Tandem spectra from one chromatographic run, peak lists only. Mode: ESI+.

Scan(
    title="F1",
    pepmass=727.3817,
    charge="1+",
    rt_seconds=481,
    msms={220.985: 33, 313.117: 67, 331.932: 31, 368.011: 33, 369.181: 272, 527.170: 34, 532.179: 33, 554.791: 33, 557.203: 160, 613.268: 820, 669.331: 999, 727.386: 51}
)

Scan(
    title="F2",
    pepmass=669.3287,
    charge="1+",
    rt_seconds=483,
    msms={181.026: 163, 245.093: 70, 283.109: 106, 313.120: 280, 339.172: 31, 369.182: 966, 383.198: 32, 501.143: 36, 557.205: 520, 613.268: 999, 669.331: 488}
)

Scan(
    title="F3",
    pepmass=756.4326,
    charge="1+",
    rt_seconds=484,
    msms={181.026: 32, 313.120: 74, 369.182: 425, 557.204: 248, 613.268: 934, 669.331: 999}
)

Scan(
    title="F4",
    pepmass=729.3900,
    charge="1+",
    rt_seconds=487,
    msms={99.978: 42, 112.845: 52, 115.051: 42, 122.917: 43, 175.005: 48, 184.870: 39, 238.914: 63, 326.069: 48, 369.181: 232, 370.184: 285, 371.185: 76, 396.767: 43, 470.211: 45, 488.018: 44, 547.222: 47, 558.213: 101, 559.204: 84, 588.317: 57, 613.262: 82, 614.271: 483, 615.273: 702, 631.427: 59, 670.333: 598, 671.335: 999, 713.421: 55}
)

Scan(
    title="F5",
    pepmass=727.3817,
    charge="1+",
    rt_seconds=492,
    msms={171.999: 50, 208.770: 46, 280.975: 48, 292.705: 42, 369.182: 280, 464.506: 56, 465.010: 59, 501.886: 57, 530.759: 67, 557.199: 187, 613.267: 682, 669.331: 999}
)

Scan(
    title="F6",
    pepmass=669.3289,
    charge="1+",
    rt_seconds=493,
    msms={181.026: 171, 245.093: 70, 283.109: 119, 313.119: 271, 369.182: 980, 501.143: 37, 557.205: 527, 613.268: 999, 669.330: 478}
)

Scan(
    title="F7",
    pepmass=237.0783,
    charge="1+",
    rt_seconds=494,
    msms={95.122: 85, 104.052: 679, 105.045: 63, 109.123: 72, 123.161: 114, 134.927: 180, 135.920: 113, 137.920: 101, 138.945: 37, 140.086: 84, 149.097: 165, 166.965: 80, 171.118: 91, 178.098: 44, 179.141: 69, 181.201: 48, 191.124: 46, 201.140: 82, 209.054: 32, 219.199: 999}
)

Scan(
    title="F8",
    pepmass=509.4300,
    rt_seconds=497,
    msms={104.080: 153, 105.142: 69, 154.082: 226, 184.064: 164, 356.207: 999, 357.238: 107, 448.194: 54, 478.320: 153, 479.247: 44, 491.386: 64, 492.274: 624}
)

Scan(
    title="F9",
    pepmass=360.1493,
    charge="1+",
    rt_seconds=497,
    msms={113.856: 341, 119.085: 736, 135.080: 361, 136.112: 999, 170.202: 345, 206.109: 312, 265.253: 502, 268.299: 526, 306.852: 322, 343.266: 637}
)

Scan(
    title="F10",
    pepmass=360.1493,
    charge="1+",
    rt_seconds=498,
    msms={176.041: 32, 189.176: 47, 207.183: 60, 234.168: 32, 240.234: 38, 259.081: 63, 268.335: 180, 287.270: 142, 290.098: 39, 300.207: 69, 301.172: 85, 329.913: 69, 342.253: 154, 343.209: 999, 343.872: 31}
)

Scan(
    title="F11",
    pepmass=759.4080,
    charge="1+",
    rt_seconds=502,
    msms={189.031: 32, 241.062: 99, 245.093: 166, 301.156: 31, 371.197: 34, 401.208: 999, 701.356: 131}
)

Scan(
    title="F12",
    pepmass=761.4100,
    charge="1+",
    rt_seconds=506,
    msms={117.846: 46, 128.953: 68, 141.038: 53, 164.920: 204, 175.097: 44, 184.073: 332, 189.031: 74, 222.891: 50, 241.063: 146, 242.065: 80, 245.093: 199, 246.096: 164, 260.964: 54, 375.807: 55, 401.207: 602, 402.211: 999, 403.213: 778, 524.152: 50, 540.280: 47, 641.404: 230, 643.400: 59, 658.403: 75, 671.774: 56, 677.125: 48, 678.404: 71, 679.417: 124, 703.362: 397, 711.224: 51}
)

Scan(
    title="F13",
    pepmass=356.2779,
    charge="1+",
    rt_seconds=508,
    msms={81.105: 93, 98.053: 51, 122.997: 959, 139.999: 999, 154.089: 354, 155.096: 50, 199.138: 205, 222.250: 47, 235.003: 51, 249.236: 77, 267.084: 85, 267.991: 72, 268.940: 32, 283.149: 60, 285.257: 88, 296.092: 178, 297.231: 42, 298.041: 52, 299.098: 142, 300.139: 116, 302.011: 68, 311.303: 137, 315.186: 38, 320.261: 33, 325.038: 78, 331.066: 53, 339.207: 164, 348.030: 37}
)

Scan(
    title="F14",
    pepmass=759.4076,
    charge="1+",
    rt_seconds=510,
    msms={184.072: 40, 241.062: 84, 245.093: 174, 283.263: 30, 301.156: 31, 401.208: 999, 701.355: 153}
)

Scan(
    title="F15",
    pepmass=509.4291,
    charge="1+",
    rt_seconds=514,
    msms={154.050: 245, 356.262: 999, 357.296: 59, 448.333: 44, 478.411: 227, 491.457: 74}
)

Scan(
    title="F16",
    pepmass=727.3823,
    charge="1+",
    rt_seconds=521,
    msms={356.230: 36, 369.399: 44, 471.142: 80, 472.265: 35, 526.587: 40, 546.392: 70, 547.344: 36, 553.514: 58, 556.382: 60, 565.142: 97, 571.444: 49, 594.876: 85, 607.453: 67, 609.414: 47, 613.324: 91, 624.302: 147, 629.613: 32, 633.984: 52, 639.271: 206, 640.322: 382, 641.380: 109, 642.501: 112, 645.476: 204, 664.606: 41, 666.237: 39, 667.370: 176, 669.258: 999, 672.342: 35, 689.407: 66, 691.399: 72, 695.546: 130, 700.252: 39, 707.603: 40, 708.695: 62, 709.641: 210, 710.399: 63}
)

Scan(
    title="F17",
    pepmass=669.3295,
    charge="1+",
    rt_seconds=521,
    msms={181.026: 175, 245.094: 82, 283.109: 117, 313.120: 293, 339.172: 33, 369.182: 988, 383.198: 36, 501.143: 39, 557.205: 553, 613.268: 999, 669.331: 473}
)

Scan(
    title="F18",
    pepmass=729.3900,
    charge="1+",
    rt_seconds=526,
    msms={546.306: 51, 613.312: 70, 614.318: 75, 626.247: 53, 637.057: 76, 643.409: 61, 644.284: 69, 669.385: 90, 670.353: 366, 671.332: 999, 693.488: 53, 697.516: 42, 710.991: 34, 711.667: 47}
)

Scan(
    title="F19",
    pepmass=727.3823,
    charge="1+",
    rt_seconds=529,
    msms={313.131: 59, 341.287: 33, 402.279: 90, 471.128: 31, 503.222: 53, 524.496: 110, 530.727: 35, 549.413: 135, 568.299: 35, 571.418: 32, 573.386: 139, 602.920: 103, 609.363: 94, 629.414: 40, 631.333: 70, 639.254: 62, 640.429: 92, 642.419: 176, 645.482: 142, 647.300: 36, 659.243: 49, 667.367: 152, 669.266: 999, 670.227: 31, 678.234: 41, 682.566: 105, 684.309: 102, 689.337: 99, 691.367: 332, 695.406: 30, 708.519: 106, 709.712: 272, 710.461: 37}
)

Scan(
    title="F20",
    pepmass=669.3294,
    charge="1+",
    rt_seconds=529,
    msms={181.026: 183, 245.093: 77, 283.109: 121, 313.119: 296, 339.171: 31, 369.182: 999, 383.197: 38, 501.143: 36, 557.205: 553, 613.268: 994, 669.330: 471}
)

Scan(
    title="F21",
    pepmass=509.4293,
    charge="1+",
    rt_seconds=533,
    msms={154.037: 313, 356.189: 999, 449.168: 62, 478.346: 274, 491.273: 78}
)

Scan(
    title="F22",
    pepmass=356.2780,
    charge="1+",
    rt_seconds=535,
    msms={81.074: 59, 123.089: 706, 140.162: 999, 154.083: 230, 185.030: 39, 199.241: 151, 215.121: 50, 249.119: 35, 267.043: 76, 296.274: 67, 297.277: 87, 299.063: 63, 328.195: 32}
)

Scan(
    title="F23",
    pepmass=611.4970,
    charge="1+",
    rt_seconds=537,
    msms={284.324: 95, 285.327: 49, 301.303: 68, 323.176: 49, 343.111: 67, 344.221: 47, 355.078: 258, 356.032: 353, 365.359: 46, 370.162: 91, 417.394: 297, 418.397: 999, 432.194: 58, 437.451: 49, 442.429: 70, 443.183: 49, 466.217: 63, 487.265: 52, 521.075: 46, 525.429: 138, 539.483: 60, 546.281: 192, 551.214: 69, 552.549: 98, 553.484: 375, 554.331: 230, 555.212: 367, 556.450: 91, 558.378: 590, 559.342: 45, 576.534: 152, 579.321: 279, 583.677: 49, 593.421: 314, 594.374: 408, 603.469: 60}
)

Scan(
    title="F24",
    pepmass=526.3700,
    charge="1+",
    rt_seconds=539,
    msms={104.107: 392, 105.110: 129, 184.073: 999, 185.076: 369, 186.077: 233, 507.363: 31, 508.365: 113, 526.376: 285}
)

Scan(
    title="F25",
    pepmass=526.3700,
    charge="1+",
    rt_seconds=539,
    msms={184.019: 408, 185.037: 158, 185.988: 76, 506.372: 43, 507.335: 818, 508.310: 999}
)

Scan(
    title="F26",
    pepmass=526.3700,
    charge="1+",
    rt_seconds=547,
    msms={104.107: 420, 105.110: 151, 184.073: 999, 185.077: 415, 186.077: 267, 508.365: 118, 526.376: 343}
)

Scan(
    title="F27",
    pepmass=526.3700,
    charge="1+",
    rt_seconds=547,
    msms={183.982: 259, 185.026: 108, 186.027: 66, 506.347: 38, 507.369: 172, 508.344: 999}
)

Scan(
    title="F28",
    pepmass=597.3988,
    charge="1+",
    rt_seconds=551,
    msms={219.174: 999, 565.382: 113}
)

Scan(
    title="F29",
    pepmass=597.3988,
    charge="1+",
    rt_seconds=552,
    msms={219.050: 999, 524.138: 32, 565.327: 60, 579.452: 102, 580.225: 103}
)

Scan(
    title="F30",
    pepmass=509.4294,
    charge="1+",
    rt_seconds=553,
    msms={154.081: 325, 356.235: 999, 357.203: 40, 449.320: 40, 478.353: 345, 491.243: 73}
)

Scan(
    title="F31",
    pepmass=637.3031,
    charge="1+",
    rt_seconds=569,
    msms={200.201: 51, 307.173: 33, 337.021: 196, 356.371: 32, 363.204: 42, 393.090: 550, 412.989: 63, 449.139: 52, 469.105: 140, 525.242: 203, 581.228: 999}
)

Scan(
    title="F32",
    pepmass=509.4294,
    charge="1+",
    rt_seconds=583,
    msms={154.049: 223, 180.978: 62, 240.040: 104, 356.237: 999, 449.211: 31, 478.322: 282, 491.382: 76}
)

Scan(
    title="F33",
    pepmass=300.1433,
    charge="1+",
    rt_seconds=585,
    msms={80.965: 38, 84.973: 60, 121.062: 38, 142.934: 83, 145.176: 55, 175.054: 45, 177.208: 66, 185.032: 88, 189.127: 51, 199.046: 50, 207.076: 76, 218.237: 77, 230.282: 131, 231.256: 103, 240.871: 99, 264.090: 57, 272.208: 66, 282.167: 217, 283.313: 999}
)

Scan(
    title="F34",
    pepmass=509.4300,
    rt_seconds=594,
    msms={154.146: 230, 356.232: 999, 357.207: 107, 448.225: 32, 478.419: 313, 479.373: 43, 491.455: 67, 492.384: 31}
)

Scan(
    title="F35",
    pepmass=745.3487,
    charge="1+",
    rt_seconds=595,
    msms={184.132: 78, 309.172: 33, 403.455: 38, 550.372: 42, 557.203: 32, 591.473: 33, 625.699: 61, 629.324: 79, 639.229: 34, 642.270: 77, 660.181: 280, 663.138: 114, 663.983: 61, 682.879: 39, 685.403: 250, 687.247: 999, 701.512: 80, 719.303: 34, 727.718: 382, 728.625: 299}
)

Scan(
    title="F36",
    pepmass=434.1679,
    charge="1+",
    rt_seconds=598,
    msms={237.071: 379, 385.151: 999, 416.985: 256}
)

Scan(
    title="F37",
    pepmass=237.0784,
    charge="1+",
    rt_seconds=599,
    msms={95.061: 111, 104.047: 999, 105.118: 110, 122.084: 69, 137.161: 38, 138.158: 47, 140.131: 224, 160.111: 51, 161.036: 54, 164.180: 241, 165.010: 153, 171.215: 147, 177.014: 97, 179.126: 108, 205.114: 65}
)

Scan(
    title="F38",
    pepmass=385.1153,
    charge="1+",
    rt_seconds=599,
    msms={147.065: 45, 149.045: 79, 163.060: 999, 181.071: 121, 237.079: 51, 281.050: 285, 297.045: 43, 299.061: 114, 385.117: 33}
)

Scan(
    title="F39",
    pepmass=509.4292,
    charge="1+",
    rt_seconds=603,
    msms={154.073: 276, 167.992: 34, 356.217: 999, 357.262: 41, 449.207: 184, 478.414: 270, 491.368: 53}
)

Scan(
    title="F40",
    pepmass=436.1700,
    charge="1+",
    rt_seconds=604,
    msms={236.959: 122, 238.133: 42, 239.089: 162, 385.982: 30, 387.047: 999, 417.285: 140, 418.261: 200, 419.050: 205}
)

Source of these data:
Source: Homo sapiens
Acquired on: LTQ Velos ETD
Run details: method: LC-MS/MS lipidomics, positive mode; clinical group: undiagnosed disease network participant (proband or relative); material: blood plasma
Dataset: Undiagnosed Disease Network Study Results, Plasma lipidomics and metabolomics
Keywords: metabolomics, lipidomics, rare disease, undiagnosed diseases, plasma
